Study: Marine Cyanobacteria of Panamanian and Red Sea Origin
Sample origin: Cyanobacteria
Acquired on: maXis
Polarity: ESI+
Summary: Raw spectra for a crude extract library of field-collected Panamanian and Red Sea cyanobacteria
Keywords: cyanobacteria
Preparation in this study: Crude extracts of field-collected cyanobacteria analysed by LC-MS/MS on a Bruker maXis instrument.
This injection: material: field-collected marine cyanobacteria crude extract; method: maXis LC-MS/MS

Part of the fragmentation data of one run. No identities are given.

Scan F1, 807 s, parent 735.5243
TALL (30-100%): 735.5158
MEDIUM (10-30%): 733.5027
SHORT (0-10%): 128.1064, 129.1115, 137.1300, 146.1169, 147.1125, 269.1237, 271.1438, 381.2451, 383.2535, 384.2555, 456.3779, 714.6832, 718.7670, 731.5293, 732.5533, 732.7437

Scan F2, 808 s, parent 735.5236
TALL (30-100%): 383.2539, 733.4984
MEDIUM (10-30%): 122.0968, 146.1183, 147.1191, 241.1982, 353.2350, 384.2578, 385.2018, 456.2910, 500.4195, 535.3395, 659.4597, 701.5596, 717.5672, 731.6000, 732.7430, 733.5956

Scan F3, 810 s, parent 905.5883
TALL (30-100%): 567.2546, 626.2631, 627.2747, 901.5351, 902.5413
MEDIUM (10-30%): 520.2384, 521.2422, 548.2811, 549.2621, 568.2603, 591.2457, 592.2615, 593.2739, 594.2729, 628.2800, 629.2870, 869.5542, 903.5579

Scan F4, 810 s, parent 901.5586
TALL (30-100%): 519.2344, 520.2427, 533.2510, 567.2550, 592.2676, 593.2706, 594.2703, 626.2726, 627.2786, 870.5101
MEDIUM (10-30%): 146.1209, 521.2442, 521.2763, 534.2554, 548.2757, 591.2529, 628.2820, 757.4258

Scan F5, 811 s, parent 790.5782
TALL (30-100%): 207.1019, 235.0907, 259.0976, 279.0897, 323.1054, 535.2908, 548.4020, 549.4003, 674.4452, 677.4189, 678.4391, 680.4857, 729.5001, 730.5319, 786.5810, 787.5856, 788.5982

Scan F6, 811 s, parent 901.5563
TALL (30-100%): 520.2441, 533.2524, 592.2651, 593.2708, 594.2758, 627.2757, 869.5181
MEDIUM (10-30%): 492.2459, 519.2411, 521.2460, 534.2543, 548.2760, 567.2548, 591.2590, 626.2738, 628.2751, 757.4332, 870.5241

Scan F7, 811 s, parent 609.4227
TALL (30-100%): 609.4138
MEDIUM (10-30%): 607.4698
SHORT (0-10%): 133.1000, 369.2070, 567.4472, 606.4138, 606.4672, 606.5936, 607.4194, 607.5712

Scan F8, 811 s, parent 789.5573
TALL (30-100%): 565.2997, 677.4293, 678.4323, 786.5814, 786.6647, 787.5862
MEDIUM (10-30%): 166.1078, 199.0666, 205.0825, 236.1081, 279.0844, 348.1841, 533.3795, 548.3818, 729.5132, 785.5764, 787.0533, 787.7217

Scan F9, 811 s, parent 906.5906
TALL (30-100%): 567.2574, 593.2653, 594.2749, 626.2722, 627.2799, 628.2775, 902.5500, 903.5632, 904.5717, 906.5776
MEDIUM (10-30%): 565.2724, 568.2585, 592.2592, 595.2715, 624.2886, 625.2892, 871.5233, 904.6098

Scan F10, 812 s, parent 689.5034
TALL (30-100%): 689.4971
MEDIUM (10-30%): 577.3671, 579.3796, 589.5353, 686.5285, 687.5139, 687.5951
SHORT (0-10%): 122.0930, 128.1071, 146.1155, 353.1224, 366.2870, 408.2425, 434.3773, 465.2433, 578.3701, 686.3785, 687.6635

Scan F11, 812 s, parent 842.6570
TALL (30-100%): 279.0864, 785.5882
MEDIUM (10-30%): 207.1023, 261.0700, 280.0909, 297.0960, 503.2369, 565.2499, 568.2950, 673.4614, 674.4707, 730.5141, 733.4830, 840.6224
SHORT (0-10%): 146.1107, 235.0956, 251.0858, 618.3842

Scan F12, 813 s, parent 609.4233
TALL (30-100%): 609.4167
SHORT (0-10%): 95.0824, 113.1266, 123.1214, 146.1152, 177.0894, 259.1314, 325.2032, 329.1727, 331.1900, 332.1878, 369.2008, 506.9850, 606.4409, 606.4885, 606.5685, 607.4843, 607.5808

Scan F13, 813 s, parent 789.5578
TALL (30-100%): 789.5493
MEDIUM (10-30%): 279.0872, 677.4248, 786.5870
SHORT (0-10%): 146.1161, 207.1020, 208.1059, 217.0867, 236.0980, 280.0949, 505.2808, 565.2998, 617.4058, 678.4196, 679.4603, 729.5261, 730.5244, 787.5900

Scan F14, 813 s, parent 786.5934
TALL (30-100%): 279.0855, 677.4220, 678.4269, 786.5820
MEDIUM (10-30%): 124.0855, 146.1206, 161.0990, 235.0992, 251.0872, 353.1594, 505.2761, 565.2996, 617.4095, 674.4648, 729.5262, 730.5294, 783.5202, 784.5620

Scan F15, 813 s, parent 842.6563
TALL (30-100%): 279.0858, 297.0968, 733.4854, 842.6450
MEDIUM (10-30%): 189.0923, 207.1017, 233.0808, 235.0952, 261.0758, 280.0875, 561.3281, 565.2427, 673.4617, 734.4907, 783.5855, 785.5847, 840.6270, 840.6934

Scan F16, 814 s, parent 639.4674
TALL (30-100%): 579.4421, 639.4603
MEDIUM (10-30%): 122.0947, 135.1187, 224.1546, 580.4415, 637.4971
SHORT (0-10%): 147.1177, 157.0994, 166.0809, 185.0957, 197.0988, 197.2066, 283.2413, 299.2530, 325.2503, 360.2857, 637.5428

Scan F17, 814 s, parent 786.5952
TALL (30-100%): 207.1035, 279.0883, 617.4054, 677.4247, 729.5311, 784.5714, 786.5869
MEDIUM (10-30%): 217.0852, 233.0814, 235.0971, 297.0982, 353.1621, 505.2775, 565.3105, 618.4092, 674.4601, 730.5303, 731.5375

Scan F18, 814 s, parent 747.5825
TALL (30-100%): 747.5767
MEDIUM (10-30%): 635.4504, 709.3801, 743.6039
SHORT (0-10%): 122.0971, 146.1152, 162.1262, 203.1946, 291.0750, 341.1584, 505.3156, 580.4173, 636.4440, 744.7366, 745.5121, 745.5494, 745.5936, 745.6568

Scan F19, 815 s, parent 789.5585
TALL (30-100%): 279.0885, 789.5521
MEDIUM (10-30%): 617.4030, 729.5293
SHORT (0-10%): 207.1030, 233.0839, 235.0978, 251.0921, 261.0767, 280.0898, 297.0986, 505.2803, 618.4088, 677.4221, 678.4242, 730.5344, 786.5818, 787.5942

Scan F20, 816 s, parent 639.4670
TALL (30-100%): 639.4615
MEDIUM (10-30%): 579.4392, 580.4414
SHORT (0-10%): 122.0962, 143.0845, 157.0993, 171.0793, 171.1151, 185.0955, 199.1110, 203.1888, 213.0869, 232.1084, 285.2220, 293.2206, 465.4103, 636.6240, 637.5353

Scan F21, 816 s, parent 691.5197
TALL (30-100%): 689.5022, 691.5139
MEDIUM (10-30%): 467.2675, 579.3903, 580.4009
SHORT (0-10%): 122.0933, 146.1155, 207.1227, 462.1555, 465.2549, 466.2651, 577.3712, 578.3842, 688.4667, 688.5442, 688.6031, 688.6577, 689.6920

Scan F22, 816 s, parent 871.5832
TALL (30-100%): 277.1107, 323.1136, 533.2603, 592.2682, 593.2797, 594.2837
MEDIUM (10-30%): 221.0841, 245.0864, 249.1147, 261.1100, 287.0929, 305.1018, 324.1214, 362.1686, 379.1831, 519.3602, 868.6381, 869.6721

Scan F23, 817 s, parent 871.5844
TALL (30-100%): 592.2720, 593.2749, 594.2807, 871.5783
MEDIUM (10-30%): 245.0845, 259.0999, 260.1023, 277.1075, 287.0912, 305.1022, 323.1143, 491.3205, 533.2627, 534.2565, 595.2758, 815.5558, 868.6588, 869.5742

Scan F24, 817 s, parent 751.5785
TALL (30-100%): 751.5745
SHORT (0-10%): 110.0886, 122.0952, 142.1189, 146.1166, 148.1110, 278.1424, 411.1902, 432.2258, 437.7062, 469.3138, 630.5740, 665.6310, 710.3795, 747.4705, 747.5737, 748.5795, 749.5085

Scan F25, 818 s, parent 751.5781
TALL (30-100%): 751.5688
MEDIUM (10-30%): 146.1187, 749.5087
SHORT (0-10%): 108.0859, 122.0943, 128.1082, 411.2700, 431.2472, 469.3163, 523.3422, 645.4448, 709.3831, 711.3517, 747.5508, 748.5363, 748.7333, 749.6624, 749.7001

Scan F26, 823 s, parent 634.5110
TALL (30-100%): 353.2771, 579.4438, 631.4529, 632.4437, 632.5832
MEDIUM (10-30%): 143.0864, 157.1030, 169.0969, 171.1186, 177.1705, 191.1785, 269.2241, 293.2158, 298.2604, 557.4575, 558.4539, 594.4745, 634.5020

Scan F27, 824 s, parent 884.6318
TALL (30-100%): 884.6251
MEDIUM (10-30%): 374.1631, 593.2824, 594.2985, 824.6001, 825.5973
SHORT (0-10%): 300.1602, 375.1647, 392.1737, 533.2591, 592.2789, 805.5781, 827.6285, 867.5502, 881.1443, 881.5779, 881.6490, 882.7529

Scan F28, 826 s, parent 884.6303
TALL (30-100%): 884.6260
MEDIUM (10-30%): 302.1771, 374.1584, 375.1605, 533.2576, 593.2744, 594.2865, 712.4827, 867.5397
SHORT (0-10%): 118.1266, 273.1228, 356.1611, 596.2991, 772.4945, 824.5981, 825.6148, 881.6301, 882.6210

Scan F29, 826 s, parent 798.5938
TALL (30-100%): 798.5855
MEDIUM (10-30%): 146.1170, 686.4559, 735.5154, 795.5833, 796.7799
SHORT (0-10%): 279.1009, 462.2125, 556.3295, 574.3457, 687.4652, 688.4782, 783.5744, 794.4998, 795.4515, 795.6824, 796.4398, 796.5353

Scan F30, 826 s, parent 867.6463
TALL (30-100%): 533.2503, 592.2681, 593.2762, 594.2803
MEDIUM (10-30%): 534.2588, 867.6393
SHORT (0-10%): 319.1469, 362.1566, 430.2954, 534.5463, 550.2637, 595.2795, 864.5844, 865.6321

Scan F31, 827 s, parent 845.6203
TALL (30-100%): 279.0872, 845.6121
MEDIUM (10-30%): 233.0815, 280.0899, 297.0961
SHORT (0-10%): 122.1001, 146.1168, 205.0863, 251.0909, 252.0969, 261.0730, 298.0974, 503.2395, 561.3345, 733.4868, 785.5875, 786.6017, 843.5822

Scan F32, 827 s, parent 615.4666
TALL (30-100%): 615.4580
MEDIUM (10-30%): 356.0758, 359.0724, 613.1925, 613.4689, 613.5333
SHORT (0-10%): 149.0502, 175.0572, 227.0431, 269.0065, 299.0588, 357.0682, 358.0666, 612.1838, 612.2704, 612.5923, 613.3516, 613.4302

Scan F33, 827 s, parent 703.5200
TALL (30-100%): 703.5113
MEDIUM (10-30%): 591.3875
SHORT (0-10%): 146.1156, 159.1166, 182.1279, 185.0976, 261.1858, 297.0963, 367.1260, 461.2493, 479.2611, 592.3866, 593.3945, 700.5472, 700.6540, 701.5012, 701.5748, 701.6703

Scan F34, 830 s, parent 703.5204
TALL (30-100%): 703.5148
MEDIUM (10-30%): 591.3890
SHORT (0-10%): 97.1017, 335.2215, 350.1329, 367.1338, 368.1441, 461.2462, 479.2636, 480.2704, 517.3090, 518.3145, 535.3336, 592.3934, 593.3950, 594.3997, 647.4511, 701.5333

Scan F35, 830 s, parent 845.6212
TALL (30-100%): 279.0880, 297.0976, 845.6130
MEDIUM (10-30%): 233.0768, 251.0958, 280.0917, 298.1003, 842.6795, 843.1249, 843.6751
SHORT (0-10%): 257.1467, 261.0771, 315.0989, 565.2432, 673.4692, 733.4924, 785.5897, 786.5914

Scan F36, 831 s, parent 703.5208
TALL (30-100%): 591.3876, 703.5137
MEDIUM (10-30%): 479.2632, 592.3923
SHORT (0-10%): 122.0953, 322.1626, 367.1352, 405.1935, 461.2535, 462.2480, 480.2640, 481.2645, 517.3139, 535.3298, 593.3932, 647.4521, 701.5282, 701.5872

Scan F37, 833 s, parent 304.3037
TALL (30-100%): 304.3013
MEDIUM (10-30%): 212.2363
SHORT (0-10%): 91.0557, 92.0556, 213.2397, 262.1458

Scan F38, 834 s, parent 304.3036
TALL (30-100%): 304.3000
MEDIUM (10-30%): 91.0522
SHORT (0-10%): 212.2395

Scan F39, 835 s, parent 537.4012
TALL (30-100%): 537.3931
SHORT (0-10%): 264.2742, 535.4869

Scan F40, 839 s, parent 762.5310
TALL (30-100%): 495.2689, 551.3297, 663.4614
MEDIUM (10-30%): 439.2069, 496.2726, 552.3386, 607.3915, 664.4636, 665.4761, 762.5319
SHORT (0-10%): 383.0513, 383.1464, 500.3934, 553.3444, 608.4012, 667.4833, 726.3638, 760.5736

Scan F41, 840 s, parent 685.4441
TALL (30-100%): 685.4391
SHORT (0-10%): 122.0961, 137.1281, 145.9862, 146.1211, 496.2640, 665.4585, 666.4593, 683.3436, 683.5302

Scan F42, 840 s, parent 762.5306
TALL (30-100%): 495.2686, 551.3307, 663.4554, 664.4604
MEDIUM (10-30%): 100.0754, 439.2039, 496.2708, 552.3362, 607.3942, 665.4598
SHORT (0-10%): 102.1283, 500.3976, 608.3912, 666.4703, 725.3752, 759.5721, 760.5676, 762.5283

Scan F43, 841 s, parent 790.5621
TALL (30-100%): 128.1069
MEDIUM (10-30%): 122.0965, 124.0867
SHORT (0-10%): 123.0979, 125.0876, 128.1435, 129.1100, 130.1138, 130.1576, 439.2076, 495.2668, 496.2680, 551.3309, 552.3340, 663.4539, 664.4570, 665.4564, 790.5569

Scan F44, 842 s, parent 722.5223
TALL (30-100%): 685.4348
MEDIUM (10-30%): 495.2650, 663.4506, 664.4565, 686.4374
SHORT (0-10%): 439.2029, 496.2686, 551.3273, 552.3297, 722.5267

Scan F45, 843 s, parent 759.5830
TALL (30-100%): 495.2666, 551.3292, 647.4487, 663.4548, 759.5748
MEDIUM (10-30%): 94.0653, 100.0761, 439.2057, 496.2702, 552.3339, 607.3893, 608.3964, 664.4539
SHORT (0-10%): 95.0692, 497.2721, 535.3191, 648.4541, 756.5251

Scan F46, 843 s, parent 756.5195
TALL (30-100%): 94.0647, 647.4416, 663.4477
MEDIUM (10-30%): 188.1489, 303.1121, 380.3132, 423.2010, 495.2659, 495.3314, 517.3195, 535.3273, 536.3225, 607.3889, 648.4545, 664.4527, 753.6815, 754.0580, 756.5148

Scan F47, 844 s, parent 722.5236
TALL (30-100%): 685.4361, 686.4388
MEDIUM (10-30%): 663.4544
SHORT (0-10%): 439.2050, 495.2679, 496.2684, 551.3273, 664.4584, 722.5230

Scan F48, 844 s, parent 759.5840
TALL (30-100%): 759.5748
MEDIUM (10-30%): 535.3254, 647.4501, 648.4524, 663.4522
SHORT (0-10%): 94.0645, 405.1830, 439.1997, 495.2657, 496.2655, 500.3906, 517.3099, 536.3366, 551.3270, 552.3283, 607.3878, 649.4608, 664.4528

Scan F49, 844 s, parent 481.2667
TALL (30-100%): 481.2617
MEDIUM (10-30%): 218.1132, 479.2483
SHORT (0-10%): 479.2021

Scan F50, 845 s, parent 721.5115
TALL (30-100%): 685.4355
MEDIUM (10-30%): 495.2689, 663.4510, 686.4373
SHORT (0-10%): 122.0951, 146.1175, 293.2121, 439.2129, 496.2657, 551.3255, 552.3232, 664.4607, 685.5214, 718.5526, 718.6957, 718.7065, 719.4835, 719.5687

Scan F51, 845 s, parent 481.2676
TALL (30-100%): 481.2651
MEDIUM (10-30%): 413.2666, 479.1983, 479.2451
SHORT (0-10%): 125.0999, 217.1554, 219.1184, 328.0828, 382.4495, 407.1943

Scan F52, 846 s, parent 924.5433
TALL (30-100%): 625.2205, 626.2221, 627.2209, 643.2263, 921.5316, 922.5356
MEDIUM (10-30%): 583.2065, 593.1944, 595.1910, 628.2210, 629.2172, 644.2369, 645.2271, 903.5143, 905.5253, 922.0063
SHORT (0-10%): 642.2224, 921.7056

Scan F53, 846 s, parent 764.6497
TALL (30-100%): 500.3947, 760.5813, 761.5839, 764.6390
MEDIUM (10-30%): 146.1175, 501.3961, 647.4481, 648.4499, 649.4583, 663.4433, 761.4631, 762.5834
SHORT (0-10%): 236.1508, 395.2773, 536.1966, 552.3253, 648.5422, 665.4606

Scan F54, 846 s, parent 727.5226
TALL (30-100%): 685.4386, 686.4379, 727.5148
MEDIUM (10-30%): 687.4438
SHORT (0-10%): 107.0754, 123.1015, 128.1074, 146.1171, 147.1220, 547.4969, 640.2402, 641.4744, 685.5330, 687.5278, 688.4521, 690.2639, 693.3235, 725.5883

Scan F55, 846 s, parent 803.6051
TALL (30-100%): 146.1183, 803.5992
SHORT (0-10%): 122.0930, 136.1141, 137.1136, 199.1489, 297.8892, 614.2634, 799.5652, 799.6471, 800.1159, 800.5347, 801.5720

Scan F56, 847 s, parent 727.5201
TALL (30-100%): 685.4374, 686.4429, 727.5142
MEDIUM (10-30%): 641.4722, 687.4402
SHORT (0-10%): 122.0986, 142.1666, 146.1182, 339.2102, 534.5828, 555.4232, 579.2344, 581.1948, 582.2021, 639.2393, 688.4441, 723.5628, 725.5395

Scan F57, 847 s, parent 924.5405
TALL (30-100%): 625.2219, 626.2254, 627.2235, 643.2364, 921.5322, 922.5360
MEDIUM (10-30%): 550.2137, 583.2122, 593.2002, 594.1915, 628.2241, 629.2247, 644.2366, 903.5282, 904.5282, 924.5330
SHORT (0-10%): 642.2247, 645.2374

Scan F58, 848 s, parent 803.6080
TALL (30-100%): 146.1181, 803.5994
MEDIUM (10-30%): 147.1206, 801.6462
SHORT (0-10%): 147.0963, 225.1351, 537.4014, 799.6688, 800.6439, 801.4006, 801.5766, 801.6909

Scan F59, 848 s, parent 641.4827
TALL (30-100%): 581.4550, 582.4558, 641.4756
MEDIUM (10-30%): 122.0974, 583.4581, 639.5392
SHORT (0-10%): 118.0746, 265.9621, 313.2553, 467.4226, 481.2587, 495.4184, 579.4391, 597.5112, 600.5114, 638.5508, 638.6280, 639.3200
